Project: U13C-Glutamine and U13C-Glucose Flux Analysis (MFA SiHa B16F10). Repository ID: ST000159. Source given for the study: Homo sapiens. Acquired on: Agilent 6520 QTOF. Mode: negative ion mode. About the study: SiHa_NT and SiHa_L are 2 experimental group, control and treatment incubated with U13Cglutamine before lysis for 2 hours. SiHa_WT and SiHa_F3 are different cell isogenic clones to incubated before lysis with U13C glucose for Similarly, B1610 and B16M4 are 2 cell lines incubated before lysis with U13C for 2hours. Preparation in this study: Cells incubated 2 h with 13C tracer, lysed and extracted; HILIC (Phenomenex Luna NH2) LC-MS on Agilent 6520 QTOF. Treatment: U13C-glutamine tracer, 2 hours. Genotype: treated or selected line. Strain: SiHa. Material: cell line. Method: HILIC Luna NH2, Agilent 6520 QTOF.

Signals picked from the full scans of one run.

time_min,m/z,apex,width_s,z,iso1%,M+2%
16.91,991.883,1.3e3,9,-,-,-
16.91,253.922,1.2e3,6,-,-,-
16.91,208.068,1.0e3,14,-,-,-
16.93,476.835,2.3e3,19,1,29,-
16.93,412.822,1.9e3,34,-,-,-
16.93,991.695,1.6e3,16,-,-,-
16.93,394.839,1.0e3,13,-,-,-
16.94,311.093,2.6e3,54,-,-,-
16.94,78.960,2.6e3,16,-,-,-
16.94,96.971,1.8e3,15,-,-,-
16.94,330.989,1.1e3,17,-,-,-
16.96,291.033,2.8e3,15,-,-,-
16.96,436.970,2.7e3,23,-,-,-
16.96,235.915,2.5e3,14,-,-,-
16.96,175.949,2.3e3,19,-,-,-
16.96,414.869,1.7e3,13,1,41,77
16.96,312.980,1.7e3,14,-,-,-
16.96,450.830,1.2e3,13,-,-,-
16.96,426.022,1.1e3,8,-,-,-
16.96,373.855,1.1e3,13,-,-,-
16.96,473.844,1.0e3,31,-,-,-
16.96,392.839,9.9e2,14,-,-,-
16.98,370.867,3.3e3,78,-,-,-
16.98,256.895,2.2e3,23,-,-,-
16.98,254.912,2.0e3,8,-,-,-
16.98,354.851,1.8e3,23,-,-,-
16.98,432.822,1.7e3,13,1,28,-
16.98,290.877,1.6e3,6,-,-,-
16.98,374.853,1.6e3,28,-,-,-
16.98,475.840,1.3e3,21,-,-,-
16.98,260.915,1.2e3,27,-,-,-
16.98,288.914,1.2e3,11,-,-,-
16.98,318.887,1.1e3,30,-,-,-
16.99,398.859,2.5e3,28,-,-,-
16.99,216.923,1.8e3,13,-,-,-
16.99,254.955,1.4e3,14,-,-,-
16.99,295.882,1.4e3,15,-,-,-
16.99,401.992,1.4e3,17,-,-,-
16.99,235.179,1.2e3,24,-,-,-
16.99,259.020,1.2e3,5,-,-,-
